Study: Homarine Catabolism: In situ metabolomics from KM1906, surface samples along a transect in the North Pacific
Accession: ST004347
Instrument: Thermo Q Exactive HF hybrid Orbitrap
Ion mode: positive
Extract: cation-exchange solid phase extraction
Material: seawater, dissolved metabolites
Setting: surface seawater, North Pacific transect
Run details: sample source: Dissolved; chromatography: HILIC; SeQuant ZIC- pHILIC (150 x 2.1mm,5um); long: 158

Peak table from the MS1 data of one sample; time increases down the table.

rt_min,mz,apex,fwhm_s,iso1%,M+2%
15.64,124.043,2.4e4,17,-,-
15.64,504.862,2.0e4,53,-,-
15.64,596.879,1.9e4,30,-,-
15.64,211.097,1.9e4,20,-,-
15.64,294.973,1.6e4,52,-,-
15.64,72.045,1.4e4,31,-,-
15.67,381.881,1.8e4,167,-,-
15.68,110.060,1.6e4,8,-,-
15.68,495.935,1.5e4,36,-,-
15.70,552.871,2.3e4,117,-,-
15.70,241.059,1.5e4,28,-,-
15.71,77.039,3.3e4,8,-,-
15.71,499.894,1.6e4,21,-,-
15.71,172.097,1.6e4,46,-,-
15.75,314.147,1.5e4,33,-,-
15.78,274.894,2.0e4,26,-,-
15.79,98.061,1.6e4,38,-,-
15.82,208.127,1.5e4,100,-,-
15.82,547.916,1.4e4,24,-,-
15.84,179.064,1.5e4,81,-,-
15.86,230.175,1.5e4,40,-,-
15.92,295.973,1.5e4,39,-,-
15.92,102.034,1.4e4,8,-,-
15.92,127.075,1.4e4,59,-,-
15.93,522.873,2.2e4,177,-,-
15.95,112.095,1.6e4,100,-,-
15.97,159.022,1.9e4,10,-,-
15.98,107.061,1.6e4,28,-,-
16.00,77.039,3.8e4,11,-,-
16.00,334.090,1.7e4,111,-,-
16.00,70.041,1.6e4,18,-,-
16.00,140.126,1.5e4,10,-,-
16.00,143.011,1.5e4,33,-,-
16.01,97.051,1.8e4,18,-,-
16.01,135.067,1.5e4,42,-,-
16.03,144.081,1.6e4,13,-,-
16.03,122.060,1.6e4,17,-,-
16.03,477.869,1.4e4,19,-,-
16.04,124.042,2.1e4,11,-,-
16.06,72.045,1.6e4,36,-,-
16.07,133.097,2.5e4,48,-,-
16.07,362.929,2.5e4,82,-,-
16.07,110.060,1.5e4,10,-,-
16.07,506.853,1.5e4,7,-,-
16.07,356.280,1.5e4,23,-,-
16.09,474.894,7.9e4,182,-,-
16.09,469.939,4.8e4,141,-,-
16.09,392.960,3.4e4,49,-,-
16.09,173.081,1.6e4,39,-,-
16.09,460.855,1.4e4,44,-,-
16.11,85.051,3.0e4,22,-,-
16.11,518.902,2.4e4,31,-,-
16.11,139.050,1.4e4,28,-,-
16.12,318.939,3.8e4,139,-,-
16.12,77.039,3.3e4,10,-,-
16.12,240.884,1.8e4,66,-,-
16.12,198.001,1.7e4,73,-,-
16.12,444.895,1.7e4,132,-,-
16.14,124.041,2.8e4,7,-,-
16.14,440.906,2.5e4,81,-,-
16.14,547.916,1.4e4,14,-,-
16.18,210.197,2.0e4,28,-,-
16.18,468.942,1.8e4,47,-,-
16.18,151.097,1.5e4,68,-,-
16.20,479.863,2.3e4,134,-,-
16.20,357.973,1.9e4,118,-,-
16.22,398.913,2.4e4,164,-,-
16.22,333.056,1.5e4,25,-,-
16.22,314.147,1.5e4,63,-,-
16.26,111.040,1.7e4,15,-,-
16.26,125.096,1.5e4,38,-,-
16.28,390.964,3.7e4,111,-,-
16.28,470.938,1.5e4,98,-,-
16.29,124.043,2.0e4,9,-,-
16.31,141.051,5.6e4,102,-,-
16.31,475.894,2.8e4,46,-,-
16.31,73.077,1.5e4,23,-,-
16.32,184.889,3.6e4,52,-,-
16.32,582.839,2.4e4,19,-,-
16.32,604.822,1.6e4,59,-,-
16.32,379.902,1.6e4,64,-,-
16.32,63.064,1.6e4,57,-,-
16.32,230.175,1.5e4,58,-,-
16.34,166.050,1.9e4,92,-,-
16.36,500.891,2.4e4,31,-,-
16.36,71.050,1.6e4,58,-,-
16.36,462.147,1.5e4,27,-,-
16.37,304.900,3.8e4,175,-,-
16.39,124.041,2.2e4,22,-,-
16.40,179.064,1.5e4,76,-,-
16.40,423.904,1.5e4,7,-,-
16.45,165.068,1.7e4,44,-,-
16.45,227.201,1.6e4,9,-,-
16.45,383.877,1.5e4,48,-,-
16.48,456.883,2.7e4,167,-,-
16.48,224.881,1.7e4,21,-,-
16.50,506.853,1.6e4,29,-,-
16.51,162.907,4.1e4,72,-,-
16.51,421.873,1.9e4,96,-,-
16.51,143.011,1.5e4,7,-,-
16.53,109.076,1.7e4,59,-,-
16.53,98.061,1.5e4,24,-,-
16.54,478.866,5.3e4,178,-,-
16.54,313.983,2.9e4,52,-,-
16.56,304.248,1.7e4,104,-,-
16.57,66.035,1.7e4,69,-,-
16.61,473.898,2.6e4,27,-,-
16.61,556.843,1.8e4,9,-,-
16.62,401.887,6.1e4,180,-,-
16.62,399.891,6.0e4,181,-,-
16.62,244.933,3.6e4,152,-,-
16.62,482.837,2.6e4,23,-,-
16.62,600.850,2.0e4,69,-,-
16.62,476.891,2.0e4,15,-,-
16.62,604.822,1.7e4,32,-,-
16.64,239.128,1.6e4,41,-,-
16.65,266.955,4.7e4,13,-,-
16.65,242.907,2.0e4,112,-,-
16.65,581.843,1.5e4,17,-,-
16.67,77.039,3.6e4,36,-,-
16.67,213.278,1.5e4,35,-,-
16.67,364.867,1.5e4,8,-,-
16.68,321.914,2.9e4,61,-,-
16.68,288.936,2.0e4,9,-,-
16.68,94.046,1.5e4,7,-,-
16.70,124.041,2.4e4,33,-,-
16.70,323.910,1.9e4,174,-,-
16.70,153.077,1.7e4,29,-,-
16.72,227.256,1.7e4,76,-,-
16.72,370.982,1.5e4,63,-,-
16.72,210.197,1.5e4,19,-,-
16.76,172.097,1.7e4,25,-,-
16.76,209.154,1.5e4,30,-,-
16.79,404.859,1.8e4,77,-,-
16.79,115.076,1.5e4,29,-,-
16.81,261.143,1.8e4,8,-,-
16.81,289.249,1.5e4,42,-,-
16.83,344.892,2.5e4,102,-,-
16.83,125.108,1.6e4,25,-,-
16.83,100.051,1.5e4,44,-,-
16.83,104.107,1.5e4,18,-,-
16.83,186.952,1.5e4,5,-,-
16.84,111.067,6.3e4,136,-,-
16.84,60.058,1.6e4,70,-,-
16.84,119.062,1.6e4,17,-,-
16.86,183.102,1.4e4,42,-,-
16.87,447.347,1.6e4,40,-,-
16.87,369.135,1.6e4,7,-,-
16.87,140.107,1.5e4,66,-,-
16.87,416.374,1.5e4,70,-,-
16.87,73.066,1.5e4,30,-,-
16.89,141.051,5.9e4,41,-,-
16.89,188.128,1.8e4,26,-,-
16.90,123.117,1.7e4,21,-,-
16.90,462.147,1.6e4,53,-,-
16.92,395.920,4.1e4,152,-,-
16.92,383.877,1.7e4,13,-,-
16.92,379.902,1.7e4,25,-,-
16.92,213.077,1.5e4,32,-,-
16.93,333.056,1.6e4,49,-,-
16.95,266.915,1.7e4,64,-,-
16.95,131.163,1.6e4,16,-,-
16.95,170.118,1.5e4,20,-,-
16.95,100.025,1.4e4,48,-,-
16.97,303.903,1.5e4,81,-,-
16.98,402.885,3.7e4,81,-,-
16.98,506.853,1.7e4,58,-,-
16.98,139.075,1.5e4,37,-,-
17.00,477.869,1.5e4,13,-,-
17.00,314.887,1.5e4,7,-,-
17.01,216.095,6.2e4,257,-,-
17.01,393.958,1.6e4,36,-,-
17.01,423.869,1.6e4,68,-,-
17.01,143.011,1.5e4,44,-,-
17.04,124.041,2.3e4,17,-,-
17.04,578.868,1.8e4,19,-,-
17.04,227.258,1.6e4,14,-,-
17.04,213.278,1.5e4,20,-,-
17.08,77.039,3.9e4,25,-,-
17.08,294.973,1.9e4,46,-,-
17.09,422.870,5.1e4,181,-,-
17.09,184.920,1.6e4,8,-,-
17.09,213.077,1.5e4,13,-,-
17.09,115.076,1.5e4,25,-,-
17.09,280.163,1.5e4,20,-,-
17.11,130.061,1.7e4,108,-,-
17.12,242.955,5.3e4,10,-,-
17.14,457.880,3.5e4,38,-,-
17.15,338.870,2.1e4,90,-,-
17.15,94.046,1.7e4,19,-,-
17.15,82.014,1.6e4,42,-,-
17.15,130.958,1.5e4,7,-,-
17.18,106.972,2.1e4,67,-,-
17.18,378.863,2.0e4,54,-,-
17.18,484.871,1.7e4,14,-,-
17.18,233.122,1.5e4,12,-,-
17.20,165.068,2.1e4,7,-,-
17.22,220.973,1.6e4,10,-,-
17.22,228.105,1.5e4,100,-,-
17.23,227.255,1.8e4,8,-,-
17.28,116.002,3.3e4,146,-,-
17.28,296.918,2.3e4,51,-,-
17.29,141.051,6.2e4,20,-,-
17.29,120.973,4.4e4,82,-,-
17.29,268.893,4.3e4,62,-,-
17.29,315.921,2.5e4,40,-,-
17.29,373.948,1.7e4,39,-,-
17.29,304.937,1.7e4,54,-,-
17.29,125.096,1.6e4,55,-,-
17.31,232.114,2.0e4,47,-,-
17.33,195.122,1.5e4,19,-,-
17.36,143.107,1.7e4,89,-,-
17.37,124.041,2.9e4,30,-,-
17.37,151.097,1.5e4,18,-,-
17.39,502.881,2.0e4,88,-,-
17.39,210.197,1.6e4,16,-,-
17.39,100.025,1.5e4,48,-,-
17.40,100.040,1.7e4,196,-,-
17.44,212.936,1.6e4,52,-,-
17.44,600.850,1.5e4,17,-,-
17.47,188.128,1.9e4,97,-,-
17.50,85.051,6.7e4,14,-,-
17.50,84.056,3.7e4,25,-,-
17.50,70.041,3.2e4,14,-,-
17.50,91.051,2.6e4,11,-,-
17.50,144.081,2.5e4,9,-,-
17.50,213.077,2.1e4,12,-,-
17.50,186.912,1.7e4,63,-,-
17.50,416.374,1.6e4,34,-,-
17.50,174.113,1.5e4,18,-,-
17.50,171.960,1.5e4,31,-,-
17.51,111.067,6.9e4,161,-,-
17.51,96.056,6.4e4,13,-,-
17.51,97.040,6.3e4,25,-,-
17.51,96.045,6.2e4,21,-,-
17.51,120.056,5.1e4,20,-,-
17.51,123.056,4.3e4,10,-,-
17.51,69.045,3.3e4,20,-,-
17.51,107.061,2.6e4,7,-,-
17.51,97.051,2.6e4,16,-,-
17.51,86.097,2.0e4,37,-,-
17.51,122.060,1.7e4,12,-,-
17.51,98.061,1.6e4,71,-,-
17.53,334.090,2.1e4,36,-,-
17.53,101.080,1.7e4,28,-,-
17.53,200.968,1.7e4,18,-,-
17.54,136.950,4.3e4,59,-,-
17.54,418.894,1.9e4,35,-,-
17.54,218.895,1.6e4,35,-,-
17.54,211.062,1.5e4,30,-,-
17.56,164.930,4.9e4,59,-,-
17.56,140.959,4.3e4,187,-,-
17.56,324.077,3.5e4,35,-,-
17.56,452.881,3.5e4,59,-,-
17.56,186.953,2.3e4,52,-,-
17.56,112.087,2.0e4,37,-,-
17.56,120.081,1.7e4,7,-,-
17.56,101.035,1.4e4,20,-,-
17.58,278.903,8.4e4,81,-,-
17.58,218.936,6.2e4,184,-,-
17.58,300.885,4.4e4,80,-,-
17.58,274.910,3.2e4,19,-,-
17.58,351.938,3.1e4,29,-,-
17.58,374.904,2.7e4,47,-,-
17.58,277.098,2.6e4,16,-,-
17.58,274.894,2.2e4,51,-,-
17.58,115.076,2.0e4,34,-,-
17.58,369.135,1.8e4,18,-,-
17.58,107.967,1.8e4,50,-,-
17.58,153.077,1.7e4,60,-,-
17.58,211.097,1.7e4,62,-,-
17.58,412.889,1.5e4,15,-,-
17.59,203.956,6.7e4,184,-,-
17.59,141.051,5.2e4,30,-,-
17.59,275.928,2.1e4,57,-,-
17.59,338.870,2.1e4,9,-,-
17.59,333.056,1.8e4,18,-,-
17.59,280.900,1.8e4,20,-,-
17.59,103.087,1.7e4,21,-,-
17.59,115.051,1.7e4,127,-,-
17.59,304.937,1.6e4,8,-,-
17.59,88.022,1.5e4,32,-,-
17.61,240.919,4.3e4,67,-,-
17.61,375.938,3.4e4,74,-,-
17.61,78.956,3.4e4,186,-,-
17.61,250.051,2.3e4,36,-,-
17.61,202.933,2.1e4,31,-,-
17.61,230.916,1.9e4,36,-,-
17.61,226.937,1.7e4,59,-,-
17.61,125.082,1.6e4,22,-,-
17.62,151.112,1.6e4,31,-,-
17.62,441.903,1.5e4,9,-,-
17.64,142.948,6.1e4,180,-,-
17.64,220.925,4.7e4,72,-,-
17.64,186.944,4.7e4,73,-,-
17.64,134.097,1.5e4,17,-,-
17.65,124.041,2.4e4,24,-,-
17.65,252.046,1.9e4,18,-,-
17.65,179.064,1.5e4,59,-,-
17.67,208.935,2.2e4,42,-,-
17.67,94.046,1.5e4,7,-,-
17.67,158.118,1.5e4,6,-,-
17.68,124.051,2.7e4,118,-,-
17.70,420.332,2.0e4,103,-,-
17.70,110.060,1.7e4,73,-,-
17.70,214.984,1.6e4,53,-,-
17.72,227.258,1.8e4,28,-,-
17.72,143.011,1.6e4,7,-,-
17.73,640.787,2.0e4,24,-,-
17.73,230.175,1.7e4,87,-,-
17.73,346.982,1.7e4,39,-,-
17.73,178.123,1.5e4,49,-,-
17.75,297.960,2.4e4,20,-,-
17.75,125.108,1.9e4,87,-,-
17.75,84.045,1.5e4,95,-,-
17.76,344.808,1.8e4,21,-,-
17.76,128.082,1.6e4,26,-,-
17.76,412.816,1.5e4,7,-,-
17.76,99.067,1.5e4,46,-,-
17.78,384.830,3.0e4,26,-,-
17.78,369.861,2.8e4,6,-,-
17.78,127.075,1.8e4,133,-,-
17.79,363.844,3.8e4,21,-,-
17.79,381.854,2.5e4,21,-,-
17.79,109.076,1.8e4,86,-,-
17.79,166.050,1.8e4,12,-,-
17.79,128.144,1.5e4,7,-,-
17.81,590.715,2.9e4,18,-,-
17.81,347.867,2.2e4,18,-,-
17.81,562.810,2.2e4,23,-,-
17.81,89.060,2.0e4,57,-,-
17.81,384.403,1.8e4,43,-,-
17.81,202.144,1.7e4,36,-,-
17.81,526.774,1.6e4,8,-,-
17.81,140.107,1.6e4,20,-,-
17.82,264.893,4.0e4,19,-,-
17.82,286.874,2.8e4,16,-,-
17.82,124.097,1.7e4,16,-,-
17.82,213.278,1.6e4,108,-,-
17.82,63.064,1.6e4,14,-,-
17.82,362.811,1.6e4,9,-,-
17.82,229.199,1.5e4,52,-,-
17.82,211.170,1.5e4,13,-,-
17.82,232.114,1.5e4,35,-,-
17.84,347.879,8.2e4,23,-,-
17.84,602.747,4.1e4,14,-,-
17.84,100.051,1.7e4,29,-,-
17.84,87.067,1.5e4,7,-,-
17.85,285.964,7.4e4,19,-,-
17.85,547.845,5.8e4,13,-,-
17.85,808.632,3.2e4,9,-,-
17.85,576.806,3.1e4,9,-,-
17.85,302.991,3.0e4,16,-,-
17.85,520.356,2.4e4,15,-,-
17.85,579.781,2.4e4,10,-,-
17.85,557.762,2.2e4,8,-,-
17.85,385.923,1.9e4,21,-,-
17.85,214.906,1.6e4,57,-,-
17.85,104.107,1.6e4,5,-,-
17.85,209.154,1.6e4,20,-,-
17.85,195.122,1.5e4,31,-,-
17.87,793.766,5.0e4,10,-,-
17.87,319.880,4.8e4,17,-,-
17.87,535.780,3.9e4,11,-,-
17.87,258.930,2.9e4,10,-,-
17.87,97.065,2.3e4,51,-,-
17.87,101.060,2.0e4,25,-,-
17.87,574.826,1.9e4,7,-,-
17.87,127.087,1.9e4,41,-,-
17.87,151.112,1.7e4,30,-,-
17.87,439.884,1.6e4,12,-,-
17.87,251.985,1.6e4,37,-,-
17.87,587.766,1.5e4,15,-,-
17.88,776.740,9.1e4,10,-,-
17.88,136.022,7.5e4,202,-,-
17.88,781.695,6.7e4,11,-,-
17.88,798.722,5.7e4,11,-,-
17.88,771.784,5.3e4,6,-,-
17.88,597.792,5.2e4,12,-,-
17.88,754.758,5.0e4,9,-,-
17.88,788.811,3.9e4,8,-,-
17.88,803.677,3.6e4,11,-,-
17.88,516.864,3.4e4,11,54,-
17.88,581.761,3.0e4,12,-,-
17.88,786.651,2.7e4,9,-,-
17.88,603.743,2.4e4,13,-,-
17.88,759.714,2.3e4,10,-,-
17.88,227.260,2.1e4,18,-,-
17.88,544.799,2.0e4,24,-,-
17.88,591.809,2.0e4,13,-,-
17.88,170.154,1.8e4,335,-,-
17.88,211.097,1.7e4,45,-,-
17.88,425.856,1.7e4,21,-,-
17.88,564.871,1.6e4,8,-,-
17.90,382.889,6.9e4,20,-,-
17.90,298.959,4.5e4,11,-,-
17.90,322.826,3.7e4,21,-,-
17.90,592.836,3.3e4,9,-,-
17.90,352.937,2.5e4,7,-,-
17.90,289.249,1.8e4,14,-,-
